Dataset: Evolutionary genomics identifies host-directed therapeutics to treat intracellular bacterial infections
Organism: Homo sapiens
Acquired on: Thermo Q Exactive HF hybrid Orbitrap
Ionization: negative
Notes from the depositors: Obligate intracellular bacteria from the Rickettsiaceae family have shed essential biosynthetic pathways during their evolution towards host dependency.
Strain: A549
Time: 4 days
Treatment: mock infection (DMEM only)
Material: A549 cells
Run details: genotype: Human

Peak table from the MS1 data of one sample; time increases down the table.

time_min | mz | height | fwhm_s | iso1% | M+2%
8.11 | 374.0941 | 5.1e5 | 3 | 15 | -
8.11 | 187.9417 | 4.3e5 | 4 | - | -
8.11 | 165.0223 | 3.1e5 | 5 | - | -
8.11 | 105.0192 | 2.7e5 | 5 | - | -
8.11 | 154.9655 | 2.6e5 | 2 | - | -
8.11 | 75.0087 | 2.3e5 | 20 | - | -
8.11 | 304.9770 | 2.0e5 | 5 | - | -
8.11 | 274.1409 | 2.0e5 | 3 | - | -
8.11 | 509.2730 | 1.6e5 | 3 | - | -
8.11 | 239.0772 | 1.6e5 | 5 | - | -
8.12 | 230.1145 | 3.0e5 | 2 | - | -
8.12 | 226.9607 | 2.6e5 | 6 | - | -
8.12 | 267.1462 | 2.4e5 | 3 | 19 | -
8.12 | 262.0865 | 2.2e5 | 2 | - | -
8.12 | 372.9642 | 2.0e5 | 5 | - | -
8.12 | 232.9443 | 1.6e5 | 15 | - | -
8.12 | 405.2358 | 1.5e5 | 4 | - | -
8.12 | 387.2251 | 1.0e5 | 2 | - | -
8.13 | 244.1302 | 1.0e6 | 3 | 11 | -
8.13 | 164.9569 | 3.8e5 | 18 | - | -
8.14 | 126.9049 | 7.8e5 | 8 | - | -
8.14 | 215.0328 | 2.5e5 | 5 | - | -
8.14 | 220.0074 | 1.4e5 | 5 | - | -
8.14 | 217.0483 | 1.3e5 | 11 | - | -
8.15 | 146.9658 | 1.2e5 | 7 | - | -
8.15 | 80.9749 | 4.1e5 | 21 | - | -
8.15 | 415.0348 | 1.1e5 | 3 | 21 | -
8.16 | 325.0653 | 4.4e5 | 3 | 12 | -
8.16 | 285.0729 | 2.5e5 | 3 | 12 | -
8.16 | 279.0986 | 1.0e5 | 3 | - | -
8.16 | 126.9049 | 7.4e5 | 1 | - | -
8.16 | 393.0530 | 1.5e5 | 3 | - | -
8.17 | 61.9882 | 6.8e5 | 6 | - | -
8.18 | 126.9049 | 7.4e5 | 4 | - | -
8.20 | 146.9385 | 1.1e6 | 8 | - | -
8.20 | 326.9033 | 2.2e5 | 10 | - | -
8.20 | 258.9158 | 3.0e5 | 9 | - | -
8.20 | 170.8707 | 2.8e5 | 5 | - | -
8.20 | 180.8996 | 2.8e5 | 6 | - | -
8.20 | 172.8677 | 2.1e5 | 5 | - | -
8.20 | 126.8809 | 1.7e5 | 5 | - | -
8.20 | 191.0495 | 1.6e5 | 4 | - | -
8.20 | 277.0863 | 1.1e5 | 5 | 11 | -
8.20 | 128.8780 | 1.0e5 | 4 | - | -
8.21 | 275.0541 | 7.1e5 | 3 | 8 | 29
8.21 | 239.0772 | 2.4e5 | 3 | - | -
8.21 | 164.8360 | 1.3e5 | 5 | - | -
8.21 | 113.0069 | 1.1e5 | 5 | - | -
8.22 | 82.9719 | 1.8e5 | 69 | - | -
8.22 | 235.0757 | 1.2e5 | 3 | - | -
8.23 | 244.1302 | 4.2e5 | 3 | 11 | -
8.23 | 207.9468 | 3.2e5 | 4 | - | -
8.23 | 263.0707 | 1.9e5 | 3 | - | -
8.23 | 358.1355 | 1.1e5 | 3 | - | -
8.23 | 209.9438 | 1.0e5 | 4 | - | -
8.23 | 112.9629 | 1.0e5 | 8 | - | -
8.24 | 243.9235 | 4.3e5 | 5 | - | -
8.24 | 203.0285 | 2.0e5 | 3 | - | -
8.24 | 173.0930 | 1.3e5 | 3 | - | -
8.24 | 216.1069 | 1.1e5 | 3 | - | -
8.24 | 195.0444 | 1.0e5 | 3 | - | -
8.25 | 186.0383 | 1.3e6 | 4 | 6 | -
8.25 | 259.0911 | 9.1e5 | 3 | 9 | -
8.25 | 327.0052 | 4.9e5 | 3 | 11 | 31
8.25 | 316.1513 | 4.0e5 | 3 | 13 | -
8.25 | 245.9206 | 3.1e5 | 5 | - | -
8.25 | 217.9756 | 2.9e5 | 4 | - | -
8.25 | 176.0095 | 2.5e5 | 4 | - | -
8.25 | 258.9789 | 2.5e5 | 3 | - | -
8.25 | 74.0247 | 2.4e5 | 3 | - | -
8.25 | 337.0343 | 2.3e5 | 3 | - | -
8.25 | 238.0097 | 2.1e5 | 4 | - | -
8.25 | 263.9812 | 1.3e5 | 5 | - | -
8.25 | 405.0211 | 1.1e5 | 3 | - | -
8.25 | 430.1566 | 7.3e5 | 3 | 20 | -
8.25 | 254.0257 | 2.1e5 | 4 | - | -
8.25 | 230.0434 | 1.8e5 | 3 | - | -
8.25 | 327.0785 | 1.6e5 | 3 | - | -
8.25 | 72.0091 | 1.3e5 | 3 | - | -
8.25 | 91.0206 | 1.3e5 | 3 | - | -
8.25 | 259.0129 | 1.2e5 | 3 | - | -
8.25 | 216.0278 | 1.1e5 | 3 | - | -
8.26 | 289.0677 | 5.6e5 | 3 | 11 | -
8.26 | 252.0254 | 3.1e5 | 3 | - | -
8.26 | 308.1252 | 1.8e5 | 3 | - | -
8.27 | 78.9590 | 7.7e5 | 3 | - | -
8.27 | 374.0941 | 5.9e5 | 3 | 12 | -
8.27 | 171.0774 | 4.9e5 | 3 | - | -
8.27 | 418.1123 | 1.6e5 | 3 | 13 | 27
8.27 | 425.0914 | 1.4e5 | 3 | - | -
8.27 | 193.0652 | 1.2e5 | 3 | - | -
8.27 | 447.1358 | 1.1e5 | 3 | - | -
8.28 | 357.1040 | 8.5e5 | 3 | 15 | 3
8.28 | 267.0986 | 2.7e5 | 3 | 18 | -
8.28 | 311.0984 | 1.6e5 | 3 | - | -
8.28 | 91.0592 | 1.2e5 | 26 | - | -
8.28 | 423.0910 | 2.3e5 | 3 | - | -
8.28 | 230.9442 | 1.1e5 | 10 | - | -
8.29 | 138.9706 | 3.1e5 | 3 | - | -
8.29 | 208.9620 | 1.0e5 | 9 | - | -
8.30 | 90.9886 | 1.7e5 | 4 | - | -
8.30 | 222.9778 | 1.4e5 | 5 | - | -
8.30 | 78.9590 | 8.2e5 | 2 | - | -
8.30 | 126.9049 | 7.4e5 | 9 | - | -
8.30 | 178.9726 | 3.3e5 | 9 | - | -
8.30 | 210.9100 | 1.1e5 | 7 | - | -
8.31 | 190.0179 | 1.9e5 | 4 | - | -
8.32 | 112.0403 | 1.3e5 | 4 | - | -
8.32 | 221.0601 | 1.2e5 | 3 | - | -
8.33 | 309.1092 | 7.8e5 | 5 | 15 | 2
8.33 | 256.9909 | 1.2e5 | 3 | - | -
8.34 | 159.0774 | 1.2e6 | 4 | 6 | -
8.34 | 289.0265 | 4.0e5 | 5 | - | -
8.34 | 245.0213 | 1.9e5 | 5 | - | -
8.34 | 360.0873 | 2.1e5 | 3 | 22 | -
8.36 | 240.0295 | 2.3e5 | 5 | - | -
8.36 | 295.0935 | 8.6e5 | 4 | 13 | -
8.36 | 61.9882 | 8.0e5 | 3 | - | -
8.36 | 381.1449 | 2.0e5 | 3 | 22 | -
8.37 | 355.0752 | 4.7e5 | 4 | 12 | 10
8.37 | 173.0930 | 1.8e5 | 3 | - | -
8.37 | 302.1358 | 1.2e5 | 6 | - | -
8.38 | 213.0106 | 1.1e6 | 6 | 6 | 32
8.38 | 143.0461 | 8.4e5 | 5 | 6 | -
8.38 | 115.0036 | 4.3e5 | 3 | - | -
8.38 | 229.9371 | 2.6e5 | 4 | - | -
8.38 | 236.0775 | 2.5e5 | 3 | - | -
8.38 | 288.1202 | 1.4e5 | 2 | - | -
8.38 | 304.1513 | 1.2e5 | 3 | - | -
8.38 | 271.9564 | 1.1e5 | 4 | - | -
8.38 | 173.9494 | 1.0e5 | 4 | - | -
8.38 | 219.9549 | 9.5e5 | 4 | 4 | 4
8.38 | 187.9417 | 6.8e5 | 4 | - | -
8.38 | 232.9314 | 5.3e5 | 4 | 19 | -
8.38 | 191.0196 | 5.0e5 | 3 | 8 | -
8.38 | 80.9749 | 3.8e5 | 48 | - | -
8.38 | 359.1936 | 3.0e5 | 3 | 14 | -
8.38 | 209.9261 | 2.3e5 | 3 | - | -
8.38 | 260.9582 | 2.2e5 | 3 | - | -
8.38 | 179.0560 | 2.1e5 | 5 | - | -
8.38 | 221.9027 | 1.4e5 | 14 | - | -
8.38 | 233.9299 | 1.4e5 | 4 | - | -
8.38 | 395.1703 | 1.3e5 | 3 | - | -
8.38 | 264.8818 | 1.1e5 | 11 | - | -
8.38 | 199.8972 | 1.1e5 | 3 | - | -
8.38 | 337.0443 | 1.0e5 | 4 | - | -
8.39 | 91.0204 | 2.1e5 | 6 | - | -
8.39 | 215.0328 | 1.6e5 | 4 | - | -
8.39 | 287.9425 | 1.2e5 | 4 | - | -
8.39 | 68.9957 | 1.1e5 | 13 | - | -
8.39 | 260.1250 | 9.9e4 | 3 | - | -
8.40 | 267.0986 | 3.6e5 | 3 | 13 | -
8.41 | 211.0012 | 2.1e5 | 4 | - | -
8.41 | 560.1770 | 1.8e5 | 3 | 24 | -
8.41 | 494.1282 | 1.4e5 | 3 | 22 | -
8.42 | 518.1728 | 1.3e5 | 3 | 15 | -
8.42 | 516.1573 | 1.2e5 | 3 | 21 | -
8.42 | 496.1286 | 4.9e5 | 4 | 18 | -
8.42 | 382.1356 | 2.2e5 | 3 | 13 | -
8.42 | 480.1125 | 1.7e5 | 4 | 21 | -
8.43 | 244.1302 | 9.1e5 | 3 | 10 | -
8.44 | 241.0116 | 2.2e5 | 3 | 9 | -
8.45 | 387.1148 | 1.9e5 | 3 | 18 | -
8.45 | 160.0614 | 1.1e5 | 4 | - | -
8.45 | 377.0857 | 2.7e5 | 3 | 13 | 36
8.45 | 290.0882 | 1.7e5 | 5 | 12 | -
8.45 | 196.0284 | 1.5e5 | 3 | - | -
8.45 | 404.1048 | 9.9e4 | 3 | - | -
8.46 | 126.9049 | 7.3e5 | 2 | - | -
8.46 | 308.1252 | 3.7e5 | 3 | 17 | -
8.46 | 315.1674 | 1.2e5 | 2 | - | -
8.47 | 336.8586 | 1.2e5 | 7 | - | -
8.48 | 277.0695 | 3.7e5 | 4 | 8 | 28
8.48 | 180.8996 | 2.5e5 | 6 | - | -
8.48 | 241.0929 | 2.3e5 | 4 | 12 | -
8.49 | 243.0986 | 9.1e5 | 3 | 10 | -
8.49 | 189.0880 | 5.1e5 | 3 | 8 | -
8.49 | 164.8360 | 3.9e5 | 5 | - | -
8.49 | 170.8708 | 3.3e5 | 5 | - | -
8.49 | 172.8677 | 2.1e5 | 5 | - | -
8.49 | 126.8809 | 1.8e5 | 3 | - | -
8.49 | 196.8943 | 1.7e5 | 8 | - | -
8.49 | 326.9033 | 1.5e5 | 6 | - | -
8.49 | 160.8420 | 1.3e6 | 5 | 3 | 93
8.49 | 61.9882 | 8.1e5 | 8 | - | -
8.49 | 243.0275 | 1.7e5 | 6 | 8 | -
8.49 | 146.9658 | 1.1e5 | 5 | - | -
8.50 | 90.9881 | 2.2e5 | 2 | - | -
8.50 | 128.8780 | 1.1e5 | 5 | - | -
8.50 | 187.8610 | 1.1e5 | 4 | - | -
8.53 | 240.0763 | 7.3e5 | 3 | 6 | 4
8.53 | 164.0386 | 3.8e5 | 4 | - | -
8.53 | 297.9616 | 1.8e5 | 3 | - | -
8.53 | 308.0638 | 1.3e5 | 3 | - | -
8.53 | 299.9585 | 1.2e5 | 3 | - | -
8.53 | 386.0067 | 1.2e5 | 3 | 18 | -
8.53 | 445.1102 | 1.1e5 | 2 | - | -
8.54 | 171.0826 | 1.2e6 | 3 | - | -
8.54 | 318.0191 | 3.9e5 | 3 | 10 | 12
8.54 | 270.0657 | 2.8e5 | 3 | - | -
8.54 | 345.1852 | 2.5e5 | 3 | - | -
8.54 | 208.0655 | 2.3e5 | 3 | - | -
8.54 | 292.0478 | 2.1e5 | 3 | - | -
8.54 | 367.1670 | 1.7e5 | 2 | - | -
8.54 | 167.0574 | 1.4e5 | 3 | 21 | -
8.54 | 68.9957 | 1.2e5 | 37 | - | -
8.54 | 307.9903 | 1.1e5 | 3 | - | -
8.55 | 193.0353 | 8.7e5 | 7 | 6 | -
8.55 | 359.0225 | 2.6e5 | 3 | 15 | -
8.55 | 91.0190 | 2.5e5 | 6 | - | -
8.56 | 366.2146 | 2.1e5 | 4 | - | -
8.56 | 345.1714 | 1.4e5 | 2 | - | -
8.56 | 265.0942 | 1.4e5 | 3 | - | -
8.56 | 555.2317 | 1.2e5 | 4 | - | -
8.56 | 286.0679 | 1.1e5 | 2 | - | -
8.57 | 323.1892 | 3.7e5 | 3 | - | -
8.57 | 213.0493 | 2.7e5 | 4 | - | -
8.57 | 90.9874 | 2.7e5 | 8 | - | -
8.57 | 318.1577 | 1.2e5 | 2 | - | -
8.57 | 332.1464 | 1.1e5 | 3 | - | -
8.57 | 116.9284 | 1.1e5 | 10 | - | -
8.57 | 131.0763 | 1.2e6 | 2 | 6 | -
8.57 | 132.0603 | 6.0e5 | 2 | - | -
8.57 | 243.0385 | 2.3e5 | 3 | - | -
8.57 | 304.0785 | 2.0e5 | 3 | - | -
8.57 | 171.0775 | 2.0e5 | 7 | - | -
8.57 | 391.0900 | 1.6e5 | 4 | - | -
8.57 | 208.0518 | 1.4e5 | 4 | - | -
8.57 | 265.0206 | 1.4e5 | 4 | - | -
8.57 | 181.0287 | 1.3e5 | 2 | - | -
8.57 | 181.0384 | 1.1e5 | 4 | - | -
8.57 | 386.0584 | 1.1e5 | 3 | - | -
8.57 | 262.0857 | 1.1e5 | 3 | - | -
8.58 | 428.1410 | 1.3e6 | 3 | 17 | -
8.58 | 248.0701 | 8.7e5 | 3 | 7 | -
8.58 | 318.1443 | 6.3e5 | 3 | 9 | -
8.58 | 127.0512 | 6.2e5 | 3 | - | -
8.58 | 528.2051 | 5.0e5 | 3 | 23 | -
8.58 | 128.0352 | 4.9e5 | 6 | - | -
8.58 | 337.0269 | 4.8e5 | 3 | 19 | -
8.58 | 115.0036 | 4.5e5 | 5 | - | -
8.58 | 270.0521 | 4.0e5 | 3 | - | -
8.58 | 186.0698 | 3.6e5 | 4 | - | -
8.58 | 506.2137 | 2.9e5 | 3 | - | -
8.58 | 501.1824 | 2.9e5 | 3 | - | -
8.58 | 339.0867 | 2.7e5 | 3 | - | -
8.58 | 250.0180 | 2.5e5 | 4 | - | -
8.58 | 106.1034 | 1.8e5 | 3 | - | -
8.58 | 331.9953 | 1.7e5 | 3 | - | -
8.58 | 146.0591 | 1.7e5 | 3 | - | -
8.58 | 291.1311 | 1.7e5 | 3 | - | -
8.58 | 188.0669 | 1.6e5 | 3 | - | -
8.58 | 244.1303 | 1.4e5 | 3 | - | -
8.58 | 291.0211 | 1.3e5 | 4 | - | -
8.58 | 295.1561 | 1.3e5 | 2 | - | -
8.58 | 532.2297 | 1.3e5 | 3 | - | -
8.58 | 453.0900 | 1.2e5 | 3 | - | -
8.58 | 480.1124 | 1.1e5 | 4 | - | -
8.58 | 313.1130 | 1.0e5 | 3 | - | -
8.58 | 213.0888 | 1.0e5 | 3 | - | -
8.59 | 323.1757 | 1.1e6 | 3 | 12 | -
8.59 | 218.0805 | 1.0e6 | 4 | 7 | -
8.59 | 132.0826 | 6.6e5 | 3 | - | -
8.59 | 300.1874 | 4.5e5 | 3 | - | -
8.59 | 401.1184 | 3.3e5 | 3 | 16 | -
8.59 | 296.0235 | 3.2e5 | 5 | - | -
8.59 | 130.0701 | 2.7e5 | 3 | - | -
8.59 | 148.0806 | 2.1e5 | 3 | - | -
8.59 | 322.1693 | 1.9e5 | 3 | - | -
8.59 | 396.0874 | 1.9e5 | 4 | - | -
8.59 | 128.0544 | 1.3e5 | 2 | - | -
8.59 | 149.5760 | 1.1e5 | 2 | - | -
8.59 | 150.6128 | 1.0e5 | 2 | - | -
8.60 | 289.1041 | 2.0e5 | 3 | - | -
8.60 | 407.1961 | 1.3e6 | 3 | 20 | -
8.60 | 201.0880 | 1.2e6 | 3 | 10 | -
8.60 | 402.1647 | 3.0e5 | 3 | - | -
8.60 | 352.1887 | 1.1e5 | 3 | - | -
8.61 | 354.0724 | 3.5e5 | 3 | - | -
8.61 | 406.1899 | 1.1e5 | 3 | - | -
8.61 | 294.0694 | 9.8e4 | 2 | - | -
8.62 | 292.0724 | 2.9e5 | 3 | - | -
8.62 | 370.0883 | 2.0e5 | 3 | - | -
8.62 | 75.5257 | 1.1e5 | 3 | - | -
8.62 | 185.0066 | 1.6e5 | 5 | - | -
8.63 | 577.1654 | 5.6e5 | 2 | 30 | -
8.63 | 153.0003 | 3.5e5 | 3 | - | -
8.63 | 343.9950 | 3.0e5 | 5 | - | -
8.63 | 298.8071 | 1.6e5 | 71 | - | -
8.63 | 525.0819 | 1.5e5 | 2 | - | -
8.64 | 110.0245 | 1.4e6 | 2 | - | -
8.64 | 419.9868 | 2.7e5 | 5 | 19 | 22
8.64 | 111.0085 | 2.3e5 | 3 | - | -
8.64 | 566.1131 | 1.9e5 | 2 | - | -
8.64 | 75.5134 | 1.5e5 | 4 | - | -
8.64 | 172.0614 | 1.4e5 | 5 | - | -
8.64 | 418.0394 | 1.3e6 | 4 | 12 | -
8.64 | 80.0160 | 9.8e5 | 3 | - | -
8.64 | 80.0175 | 8.1e5 | 4 | - | -
8.64 | 663.1145 | 5.9e5 | 3 | 21 | -
8.64 | 284.0411 | 3.2e5 | 3 | - | -
8.64 | 216.0511 | 3.2e5 | 4 | - | -
8.64 | 196.0614 | 3.0e5 | 3 | - | -
8.64 | 695.0516 | 2.3e5 | 3 | - | -
8.64 | 368.9796 | 1.9e5 | 4 | - | -
8.64 | 373.9814 | 1.9e5 | 5 | - | -
8.64 | 432.0545 | 1.6e5 | 3 | - | -
8.64 | 71.2379 | 1.6e5 | 2 | - | -
8.64 | 80.2668 | 1.5e5 | 4 | - | -
8.64 | 419.9588 | 1.3e5 | 3 | - | -
8.64 | 75.5147 | 1.2e5 | 3 | - | -
8.64 | 506.0551 | 1.1e5 | 2 | - | -
8.64 | 80.2683 | 1.0e5 | 3 | - | -
8.64 | 71.2391 | 1.0e5 | 2 | - | -
8.66 | 110.0245 | 1.2e6 | 3 | 5 | -
8.66 | 106.0478 | 1.5e5 | 4 | - | -
8.66 | 342.0442 | 1.4e6 | 5 | 13 | -
8.66 | 286.1883 | 4.5e5 | 3 | 14 | -
8.66 | 414.9848 | 4.0e5 | 5 | - | -
8.66 | 228.0989 | 1.9e5 | 5 | - | -
8.66 | 482.0427 | 1.8e5 | 3 | - | -
8.66 | 479.0235 | 1.4e5 | 3 | - | -
8.66 | 202.9972 | 1.2e5 | 6 | - | -
8.66 | 172.0225 | 1.2e5 | 4 | - | -
8.67 | 319.9646 | 2.8e5 | 2 | - | -
8.67 | 217.0829 | 2.5e5 | 3 | - | -
8.67 | 242.1146 | 1.8e5 | 3 | - | -
8.67 | 440.0210 | 1.7e5 | 4 | - | -
8.67 | 409.9581 | 1.4e5 | 3 | - | -
8.68 | 175.0414 | 1.1e5 | 4 | - | -
8.68 | 410.0314 | 9.9e4 | 5 | - | -
8.69 | 243.0985 | 6.0e5 | 7 | 14 | -
8.69 | 121.0294 | 1.8e5 | 71 | - | -
8.69 | 508.0711 | 1.5e5 | 3 | - | -
8.69 | 455.0973 | 1.3e5 | 3 | - | -
8.69 | 96.9514 | 1.3e5 | 12 | - | -
8.69 | 295.0933 | 1.2e5 | 2 | - | -
8.69 | 307.0333 | 1.1e5 | 4 | - | -
8.69 | 189.0879 | 6.5e5 | 3 | 7 | -
8.69 | 267.1462 | 2.3e5 | 3 | 13 | -
8.69 | 512.0423 | 1.9e5 | 5 | - | -
8.69 | 170.9909 | 1.4e5 | 20 | - | -
8.71 | 196.9760 | 3.2e5 | 3 | - | -
8.71 | 236.9781 | 2.8e5 | 4 | - | -
8.71 | 114.0195 | 1.6e5 | 3 | - | -
8.71 | 162.8390 | 1.1e5 | 3 | - | -
8.71 | 160.8419 | 1.0e5 | 3 | - | -
8.71 | 113.0356 | 2.4e5 | 3 | - | -
8.71 | 263.9131 | 1.8e5 | 5 | - | -
8.71 | 199.0336 | 1.3e5 | 3 | - | -
8.71 | 231.9863 | 1.0e5 | 8 | - | -
8.71 | 258.9159 | 1.0e5 | 4 | - | -
8.71 | 323.0265 | 1.0e5 | 2 | - | -
8.72 | 268.9156 | 2.4e5 | 4 | - | -
8.72 | 356.9994 | 1.7e5 | 5 | - | -
8.72 | 360.9707 | 1.6e5 | 5 | - | -
8.72 | 164.9569 | 1.1e5 | 5 | - | -
8.73 | 303.0122 | 4.3e5 | 9 | 10 | -
8.73 | 266.9676 | 3.0e5 | 10 | - | -
8.73 | 282.9836 | 2.0e5 | 9 | - | -
8.73 | 308.9829 | 2.0e5 | 2 | - | -
8.73 | 508.9868 | 9.9e4 | 3 | - | -
8.73 | 335.0384 | 1.2e5 | 9 | - | -
8.74 | 376.1363 | 1.2e5 | 2 | - | -
8.75 | 94.9950 | 1.0e6 | 3 | - | -
8.75 | 383.1143 | 7.7e5 | 3 | 14 | -
8.75 | 341.0444 | 2.4e5 | 2 | - | -
8.75 | 169.0324 | 2.4e5 | 5 | - | -
8.75 | 168.9512 | 2.3e5 | 5 | - | -
8.75 | 248.9895 | 2.1e5 | 5 | - | -
8.75 | 369.9632 | 1.9e5 | 6 | - | -
8.75 | 553.1125 | 1.9e5 | 4 | - | -
8.75 | 217.0520 | 1.6e5 | 6 | - | -
8.75 | 613.1391 | 1.6e5 | 2 | - | -
8.75 | 168.9820 | 1.5e5 | 5 | - | -
8.75 | 78.9590 | 1.0e6 | 2 | - | -
8.75 | 131.0539 | 7.3e5 | 2 | 8 | -
8.75 | 350.0371 | 4.8e5 | 4 | 20 | -
8.75 | 233.1546 | 2.6e5 | 78 | - | -
8.75 | 259.0571 | 2.1e5 | 6 | - | -
8.75 | 98.9738 | 1.1e5 | 5 | - | -
8.76 | 318.0997 | 7.5e5 | 4 | - | -
8.76 | 214.0333 | 5.4e5 | 6 | - | -
8.76 | 296.1177 | 5.0e5 | 3 | - | -
8.76 | 130.0478 | 4.7e5 | 3 | - | -
8.76 | 247.0415 | 3.5e5 | 4 | - | -
8.76 | 334.0546 | 2.2e5 | 5 | - | -
8.76 | 93.0079 | 1.7e5 | 80 | - | -
8.76 | 590.1944 | 1.4e5 | 3 | - | -
8.76 | 129.0556 | 1.2e5 | 68 | - | -
8.76 | 166.9750 | 1.1e5 | 4 | - | -
8.76 | 321.1184 | 1.0e5 | 4 | - | -
8.76 | 530.1669 | 1.0e5 | 3 | - | -
8.76 | 520.0347 | 9.9e4 | 2 | - | -
8.77 | 147.0427 | 4.3e5 | 4 | - | -
8.77 | 184.9856 | 3.1e5 | 5 | - | -
8.77 | 449.1048 | 1.4e5 | 3 | - | -
8.77 | 129.0192 | 1.3e5 | 5 | - | -
8.77 | 538.9981 | 1.0e5 | 4 | - | -
8.78 | 315.0810 | 1.4e6 | 4 | 12 | -
